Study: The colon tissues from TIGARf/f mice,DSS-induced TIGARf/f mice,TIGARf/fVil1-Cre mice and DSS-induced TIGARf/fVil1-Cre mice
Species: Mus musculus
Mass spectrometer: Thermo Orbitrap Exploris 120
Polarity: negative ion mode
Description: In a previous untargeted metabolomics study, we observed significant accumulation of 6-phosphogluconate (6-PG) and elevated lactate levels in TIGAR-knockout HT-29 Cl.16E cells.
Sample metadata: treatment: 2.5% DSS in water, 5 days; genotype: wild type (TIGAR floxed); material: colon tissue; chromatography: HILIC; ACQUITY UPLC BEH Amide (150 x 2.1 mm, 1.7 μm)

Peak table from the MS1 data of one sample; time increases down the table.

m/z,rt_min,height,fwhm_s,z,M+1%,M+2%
480.960,0.91,2.4e5,1,-,-,-
388.974,0.91,2.3e5,1,-,-,-
224.028,0.91,1.9e5,3,-,-,-
569.867,0.91,1.8e5,1,-,-,-
307.122,0.91,1.6e5,1,-,-,-
545.297,0.92,9.0e5,2,1,49,-
239.060,0.92,9.0e5,3,-,-,-
159.085,0.92,8.3e5,2,-,-,-
407.247,0.92,7.8e5,2,-,-,-
577.233,0.92,7.7e5,2,1,46,-
159.082,0.92,4.4e5,2,-,-,-
394.904,0.92,4.3e5,1,-,-,-
706.318,0.92,4.0e5,1,-,-,-
521.890,0.92,3.9e5,1,-,-,-
761.413,0.92,3.7e5,1,1,50,-
470.937,0.92,3.2e5,1,-,-,-
430.863,0.92,2.9e5,1,-,-,-
777.408,0.92,2.8e5,1,-,-,-
361.187,0.92,2.6e5,1,-,-,-
523.886,0.92,2.6e5,1,-,-,-
337.217,0.92,2.2e5,1,-,-,-
507.874,0.92,2.1e5,1,-,-,-
454.296,0.92,1.6e5,1,-,-,-
396.247,0.92,1.3e5,2,-,-,-
459.278,0.92,8.0e5,1,-,-,-
708.290,0.92,5.6e5,1,-,-,-
553.242,0.92,3.8e5,1,-,-,-
163.109,0.93,8.0e5,2,-,-,-
179.108,0.93,6.3e5,2,-,-,-
406.021,0.93,5.1e5,2,-,-,-
162.982,0.93,5.0e5,1,-,-,-
449.203,0.93,4.3e5,1,-,-,-
777.484,0.93,9.8e5,1,1,66,-
110.813,0.93,8.0e5,1,-,-,-
431.247,0.93,7.9e5,2,-,-,-
393.249,0.93,7.8e5,2,-,-,-
483.219,0.93,7.0e5,1,-,-,-
98.612,0.93,4.8e5,1,-,-,-
84.009,0.93,4.0e5,2,-,-,-
567.285,0.93,4.0e5,1,-,-,-
560.187,0.93,3.9e5,2,-,-,-
289.181,0.93,3.8e5,2,-,-,-
623.227,0.93,3.2e5,2,-,-,-
929.458,0.93,9.6e5,1,-,-,-
168.031,0.93,5.7e5,1,-,-,-
165.041,0.93,5.3e5,2,-,-,-
465.230,0.93,4.5e5,2,-,-,-
486.252,0.93,3.9e5,2,-,-,-
543.172,0.93,3.6e5,2,-,-,-
369.205,0.93,3.5e5,3,-,-,-
119.994,0.94,7.5e5,2,-,-,-
457.188,0.94,1.0e6,1,-,-,-
353.214,0.94,7.9e5,3,-,-,-
401.200,0.94,6.6e5,1,-,-,-
402.232,0.94,6.5e5,1,-,-,-
279.127,0.94,6.4e5,1,-,-,-
219.175,0.94,4.7e5,2,-,-,-
297.186,0.94,3.8e5,1,-,-,-
582.241,0.95,9.0e5,1,1,44,-
91.022,0.95,8.8e5,1,-,-,-
519.245,0.95,8.1e5,1,-,-,-
495.173,0.95,5.3e5,1,-,-,-
669.279,0.95,5.0e5,1,-,-,-
256.236,0.95,3.7e5,2,-,-,-
653.406,0.95,3.6e5,1,-,-,-
555.222,0.95,3.4e5,1,-,-,-
227.202,0.95,2.8e5,1,-,-,-
368.223,0.95,2.6e5,1,-,-,-
784.490,0.95,2.2e5,1,-,-,-
726.301,0.95,9.8e5,2,1,62,34
283.170,0.95,9.3e5,1,-,-,-
469.283,0.95,8.3e5,1,-,-,-
827.183,0.95,5.5e5,1,-,-,-
119.017,0.95,5.0e5,27,-,-,-
124.999,0.95,4.5e5,1,-,-,-
790.537,0.95,3.2e5,1,-,-,-
154.947,0.95,2.3e5,1,-,-,-
232.925,0.95,2.0e5,1,-,-,-
159.939,0.95,1.7e5,1,-,-,-
266.140,0.95,1.6e5,1,-,-,-
457.226,0.96,5.9e5,2,-,-,-
255.021,0.96,5.3e5,1,-,-,-
475.262,0.96,4.7e5,1,-,-,-
235.170,0.96,3.9e5,1,-,-,-
277.166,0.96,3.2e5,1,-,-,-
167.144,0.96,3.2e5,1,-,-,-
760.490,0.96,3.2e5,1,-,-,-
172.958,0.96,2.7e5,1,-,-,-
289.166,0.96,1.0e6,1,-,-,-
424.177,0.96,8.5e5,3,-,-,-
611.095,0.96,3.9e5,1,-,-,-
315.182,0.96,3.5e5,1,-,-,-
431.260,0.96,3.0e5,1,-,-,-
304.228,0.96,2.9e5,1,-,-,-
596.334,0.97,7.7e5,1,-,-,-
580.339,0.97,7.2e5,1,-,-,-
395.244,0.97,6.8e5,1,-,-,-
242.176,0.97,5.9e5,2,-,-,-
120.032,0.97,4.9e5,100,-,-,-
263.165,0.97,4.0e5,1,-,-,-
216.880,0.97,3.4e5,7,-,-,-
156.991,0.97,3.2e5,3,-,-,-
203.002,0.97,2.9e5,2,-,-,-
190.859,0.97,2.9e5,1,-,-,-
403.179,0.97,1.1e6,2,1,33,-
239.060,0.97,9.6e5,2,-,-,-
700.436,0.97,8.7e5,1,-,-,-
285.134,0.97,8.4e5,2,-,-,-
489.190,0.97,8.3e5,4,-,-,-
738.508,0.97,6.9e5,2,-,-,-
475.238,0.97,5.5e5,2,-,-,-
225.111,0.97,4.2e5,3,-,-,-
75.291,0.97,3.5e5,1,-,-,-
224.028,0.97,3.4e5,2,-,-,-
483.315,0.97,3.1e5,3,-,-,-
439.109,0.97,2.8e5,2,-,-,-
478.365,0.97,2.1e5,10,-,-,-
75.009,0.97,1.9e5,8,-,-,-
217.072,0.98,1.0e6,2,-,-,-
557.406,0.98,8.6e5,2,-,-,-
117.929,0.98,8.2e5,22,-,-,-
417.250,0.98,7.4e5,1,-,-,-
234.150,0.98,5.6e5,1,-,-,-
379.143,0.98,5.6e5,1,-,-,-
908.406,0.98,5.3e5,1,-,-,-
401.090,0.98,5.2e5,2,-,-,-
418.105,0.98,4.7e5,2,-,-,-
445.279,0.98,4.4e5,1,-,-,-
607.499,0.98,4.0e5,2,-,-,-
410.221,0.98,3.9e5,2,-,-,-
89.024,0.98,2.4e5,8,-,-,-
188.002,0.98,1.1e6,2,-,-,-
410.161,0.98,1.1e6,4,-,-,-
526.281,0.98,7.8e5,2,-,-,-
428.217,0.98,5.3e5,1,-,-,-
423.161,0.98,4.0e5,3,-,-,-
673.357,0.98,3.4e5,3,-,-,-
81.297,0.98,2.1e5,3,-,-,-
513.310,0.99,5.8e5,1,-,-,-
91.030,0.99,4.0e5,2,-,-,-
236.971,0.99,3.8e5,10,-,-,-
571.193,0.99,3.4e5,3,-,-,-
248.166,0.99,8.5e5,2,-,-,-
213.015,0.99,3.9e5,4,-,-,-
195.139,0.99,3.8e5,3,-,-,-
463.306,0.99,3.1e5,1,-,-,-
217.960,0.99,3.0e5,10,-,-,-
255.124,0.99,2.9e5,5,-,-,-
237.150,0.99,2.7e5,2,-,-,-
180.067,0.99,2.3e5,2,-,-,-
273.134,0.99,2.2e5,5,-,-,-
716.364,1.00,5.7e5,1,1,38,-
465.322,1.00,5.6e5,1,-,-,-
459.241,1.00,3.6e5,1,-,-,-
197.118,1.00,2.9e5,1,-,-,-
247.892,1.00,2.6e5,6,-,-,-
475.174,1.00,7.6e5,3,1,27,-
183.013,1.00,6.0e5,5,-,-,-
259.119,1.00,4.9e5,1,-,-,-
198.904,1.00,4.4e5,7,-,-,-
403.195,1.00,4.3e5,1,-,-,-
172.958,1.00,4.0e5,6,-,-,-
420.275,1.00,3.9e5,1,-,-,-
413.246,1.00,3.7e5,2,-,-,-
217.878,1.00,2.7e5,10,-,-,-
481.123,1.00,2.4e5,3,-,-,-
190.859,1.00,2.2e5,5,-,-,-
442.291,1.00,1.9e5,5,-,-,-
293.070,1.00,1.9e5,1,-,-,-
193.087,1.00,1.9e5,2,-,-,-
447.347,1.00,1.8e5,2,-,-,-
146.863,1.00,1.3e5,2,-,-,-
244.897,1.01,5.4e5,9,-,-,-
337.184,1.01,5.2e5,6,-,-,-
440.160,1.01,5.1e5,1,1,46,-
409.145,1.01,4.7e5,2,-,-,-
475.327,1.01,4.2e5,1,-,-,-
645.326,1.01,4.1e5,2,1,31,-
177.092,1.01,3.9e5,1,-,-,-
171.885,1.01,3.7e5,7,-,-,-
223.072,1.01,3.1e5,27,-,-,-
413.196,1.01,3.0e5,1,-,-,-
325.311,1.01,2.8e5,2,-,-,-
361.149,1.01,2.7e5,1,-,-,-
191.108,1.01,2.7e5,1,-,-,-
369.127,1.01,2.4e5,3,-,-,-
254.961,1.01,2.2e5,1,-,-,-
136.892,1.01,1.9e5,2,-,-,-
349.205,1.01,1.8e5,2,-,-,-
365.246,1.01,1.7e5,1,-,-,-
314.928,1.01,1.6e5,2,-,-,-
183.007,1.01,1.3e5,1,-,-,-
166.051,1.01,6.8e5,2,-,-,-
413.140,1.01,4.2e5,1,-,-,-
351.017,1.01,3.7e5,2,-,-,-
241.145,1.01,2.7e5,7,-,-,-
376.156,1.01,2.0e5,1,-,-,-
171.022,1.01,1.9e5,4,-,-,-
161.914,1.01,1.7e5,7,-,-,-
115.040,1.01,1.3e5,5,-,-,-
179.071,1.01,7.5e5,2,-,-,-
160.957,1.01,6.2e5,2,-,-,-
162.954,1.01,3.8e5,2,-,-,-
669.278,1.01,3.7e5,2,-,-,-
642.226,1.01,3.1e5,1,-,-,-
213.964,1.01,2.9e5,2,-,-,-
559.199,1.01,2.8e5,1,-,-,-
167.010,1.01,2.4e5,3,-,-,-
563.235,1.01,1.7e5,1,-,-,-
507.369,1.01,1.5e5,1,-,-,-
370.984,1.01,1.5e5,1,-,-,-
557.201,1.02,4.6e5,2,-,-,-
412.343,1.02,3.7e5,2,-,-,-
384.311,1.02,3.7e5,1,-,-,-
126.996,1.02,2.1e5,1,-,-,-
524.323,1.02,1.9e5,1,-,-,-
443.135,1.02,1.7e5,1,-,-,-
163.077,1.02,1.4e5,2,-,-,-
543.163,1.02,1.3e5,2,-,-,-
382.130,1.02,4.6e5,3,-,-,-
382.296,1.02,3.4e5,1,-,-,-
461.159,1.02,3.2e5,3,-,-,-
282.135,1.02,2.9e5,5,-,-,-
111.020,1.02,2.4e5,2,-,-,-
444.312,1.02,2.3e5,1,-,-,-
304.228,1.02,2.3e5,1,-,-,-
169.087,1.02,2.3e5,2,-,-,-
116.973,1.02,1.9e5,9,-,-,-
337.039,1.02,1.7e5,3,-,-,-
322.239,1.02,1.7e5,1,-,-,-
631.311,1.02,1.4e5,2,-,-,-
241.087,1.03,5.6e5,2,-,-,-
161.036,1.03,2.1e5,1,-,-,-
102.986,1.03,2.0e5,2,-,-,-
358.296,1.03,1.8e5,1,-,-,-
557.336,1.03,1.7e5,2,-,-,-
152.035,1.03,9.0e5,2,-,-,-
243.103,1.03,3.9e5,2,-,-,-
155.071,1.03,2.3e5,2,-,-,-
735.304,1.03,1.7e5,1,-,-,-
351.121,1.03,1.7e5,1,-,-,-
525.325,1.03,1.3e5,2,-,-,-
165.041,1.04,6.8e5,1,-,-,-
385.165,1.04,5.3e5,3,1,23,-
397.259,1.04,3.4e5,2,-,-,-
379.249,1.04,2.9e5,2,-,-,-
534.198,1.04,2.9e5,2,-,-,-
170.979,1.04,2.5e5,1,-,-,-
149.061,1.04,2.1e5,3,-,-,-
271.155,1.04,1.6e5,2,-,-,-
287.140,1.04,1.5e5,7,-,-,-
261.008,1.04,1.5e5,1,-,-,-
529.305,1.04,6.8e5,1,1,27,-
317.161,1.04,4.2e5,2,1,19,-
680.162,1.04,3.5e5,2,1,39,-
281.143,1.04,3.0e5,2,-,-,-
149.010,1.04,2.2e5,2,-,-,-
291.091,1.04,2.2e5,2,-,-,-
479.283,1.04,1.4e5,1,-,-,-
533.384,1.04,1.3e5,1,-,-,-
449.173,1.05,9.7e5,1,1,27,29
697.177,1.05,9.6e5,1,1,40,-
233.971,1.05,6.7e5,2,-,-,-
323.169,1.05,5.3e5,6,1,22,-
467.349,1.05,2.9e5,8,1,31,-
119.947,1.05,2.8e5,8,-,-,-
700.152,1.05,2.5e5,1,-,-,-
358.945,1.05,2.5e5,4,-,-,-
218.876,1.05,2.2e5,4,-,-,-
154.015,1.05,2.1e5,2,-,-,-
439.317,1.05,2.1e5,6,-,-,-
669.437,1.05,2.1e5,2,-,-,-
459.202,1.05,1.9e5,2,-,-,-
337.205,1.05,1.6e5,7,-,-,-
496.383,1.05,1.5e5,7,-,-,-
435.151,1.05,1.4e5,1,-,-,-
516.158,1.05,1.3e5,1,-,-,-
134.895,1.05,4.1e5,10,-,-,-
185.155,1.05,3.4e5,3,-,-,-
296.980,1.05,2.1e5,1,-,-,-
124.002,1.05,1.8e5,8,-,-,-
367.033,1.05,1.8e5,2,-,-,-
499.358,1.05,1.8e5,5,-,-,-
240.103,1.05,1.7e5,2,-,-,-
294.005,1.05,1.5e5,1,-,-,-
170.028,1.05,1.4e5,1,-,-,-
353.178,1.05,1.3e5,4,-,-,-
227.108,1.06,1.7e5,1,-,-,-
428.170,1.06,3.5e5,2,1,27,-
475.261,1.06,3.3e5,1,1,32,-
421.141,1.06,2.4e5,2,-,-,-
283.110,1.07,5.8e5,2,1,17,-
283.137,1.07,4.9e5,3,-,-,-
475.343,1.07,4.1e5,2,1,33,-
333.156,1.07,2.4e5,2,-,-,-
168.030,1.07,2.2e5,3,-,-,-
335.023,1.07,1.7e5,2,-,-,-
179.024,1.07,1.7e5,3,-,-,-
559.292,1.07,1.6e5,2,-,-,-
489.278,1.07,1.6e5,1,-,-,-
235.083,1.07,1.4e5,1,-,-,-
144.045,1.07,7.6e5,2,-,-,-
515.337,1.07,3.9e5,2,1,37,-
385.236,1.07,3.7e5,2,1,21,-
385.311,1.07,3.2e5,2,-,-,-
469.029,1.07,1.7e5,5,-,-,-
230.094,1.07,1.3e5,1,-,-,-
433.316,1.07,1.3e5,2,-,-,-
448.174,1.08,6.8e5,1,-,-,-
153.023,1.08,6.2e5,2,-,-,-
387.326,1.08,4.5e5,2,1,30,-
309.153,1.08,4.3e5,6,-,-,-
501.358,1.08,3.6e5,2,-,-,-
421.156,1.08,3.5e5,1,-,-,-
231.944,1.08,3.0e5,7,-,-,-
208.073,1.08,2.4e5,2,-,-,-
253.143,1.08,1.1e6,5,-,-,-
428.185,1.08,6.2e5,1,1,30,-
573.331,1.08,3.3e5,2,1,26,-
488.120,1.08,2.9e5,1,1,29,-
291.233,1.08,2.6e5,2,-,-,-
447.345,1.08,2.2e5,2,-,-,-
430.353,1.08,1.7e5,2,-,-,-
256.117,1.08,1.6e5,3,-,-,-
505.135,1.09,1.1e6,1,1,30,-
324.106,1.09,8.5e5,1,1,12,-
441.299,1.09,7.7e5,2,1,28,-
439.283,1.09,4.7e5,1,1,24,-
330.762,1.09,3.6e5,1,-,-,-
328.764,1.09,3.4e5,1,-,-,-
361.312,1.09,3.0e5,2,1,37,-
167.144,1.09,3.0e5,2,-,-,-
182.058,1.09,2.4e5,1,-,-,-
403.134,1.09,2.2e5,1,-,-,-
351.326,1.09,2.2e5,2,-,-,-
523.302,1.09,1.8e5,1,-,-,-
481.091,1.09,1.7e5,1,-,-,-
326.766,1.09,1.3e5,1,-,-,-
332.760,1.09,1.3e5,1,-,-,-
135.045,1.09,1.0e6,2,1,7,-
339.327,1.09,6.0e5,2,1,28,-
154.064,1.09,6.0e5,2,-,-,-
297.113,1.09,5.3e5,2,1,21,-
101.061,1.09,4.1e5,3,-,-,-
241.087,1.09,3.3e5,2,-,-,-
470.181,1.09,2.3e5,1,1,51,-
574.451,1.09,1.8e5,2,-,-,-
360.108,1.09,1.7e5,1,-,-,-
261.088,1.09,1.5e5,2,-,-,-
401.898,1.09,1.5e5,3,-,-,-
258.023,1.09,1.4e5,3,-,-,-
419.314,1.10,4.8e5,2,-,-,-
403.212,1.10,3.6e5,2,-,-,-
437.267,1.10,2.7e5,2,-,-,-
343.191,1.10,2.1e5,1,-,-,-
789.522,1.10,1.9e5,2,-,-,-
209.990,1.10,1.8e5,3,-,-,-
495.270,1.10,1.0e6,1,1,25,-
429.241,1.10,6.5e5,1,-,-,-
146.025,1.10,5.4e5,1,-,-,-
150.002,1.10,5.0e5,1,-,-,-
226.181,1.10,3.0e5,1,-,-,-
577.274,1.10,3.0e5,1,-,-,-
498.245,1.10,2.1e5,1,-,-,-
303.145,1.10,2.1e5,1,-,-,-
286.083,1.10,1.8e5,2,-,-,-
511.244,1.10,1.5e5,1,-,-,-
319.195,1.10,1.3e5,1,-,-,-
416.241,1.10,1.1e6,1,1,25,-
685.517,1.10,4.5e5,1,-,-,-
227.202,1.10,4.1e5,5,-,-,-
663.533,1.10,3.0e5,1,-,-,-
417.299,1.10,2.9e5,1,-,-,-
389.222,1.10,2.7e5,1,-,-,-
289.169,1.10,2.7e5,1,-,-,-
415.283,1.10,2.4e5,2,-,-,-
325.311,1.10,2.4e5,2,-,-,-
316.188,1.10,2.4e5,1,-,-,-
323.296,1.10,2.2e5,1,-,-,-
286.202,1.10,2.2e5,1,-,-,-
731.479,1.10,2.1e5,1,-,-,-
427.252,1.10,1.9e5,1,-,-,-
374.267,1.10,1.8e5,1,-,-,-
432.216,1.10,1.6e5,1,-,-,-
393.299,1.11,6.3e5,1,-,-,-
394.257,1.11,4.2e5,1,-,-,-
473.285,1.11,4.1e5,2,-,-,-
199.170,1.11,3.3e5,5,-,-,-
157.123,1.11,2.7e5,2,-,-,-
182.047,1.11,2.6e5,2,-,-,-
213.186,1.11,2.5e5,3,-,-,-
377.267,1.11,2.5e5,1,-,-,-
219.106,1.11,9.3e5,1,-,-,-
390.226,1.11,8.6e5,1,-,-,-
635.501,1.11,7.8e5,2,-,-,-
251.096,1.11,5.8e5,1,-,-,-
445.255,1.11,5.5e5,1,-,-,-
259.083,1.11,5.4e5,2,-,-,-
414.226,1.11,3.5e5,2,-,-,-
370.236,1.11,3.3e5,1,-,-,-
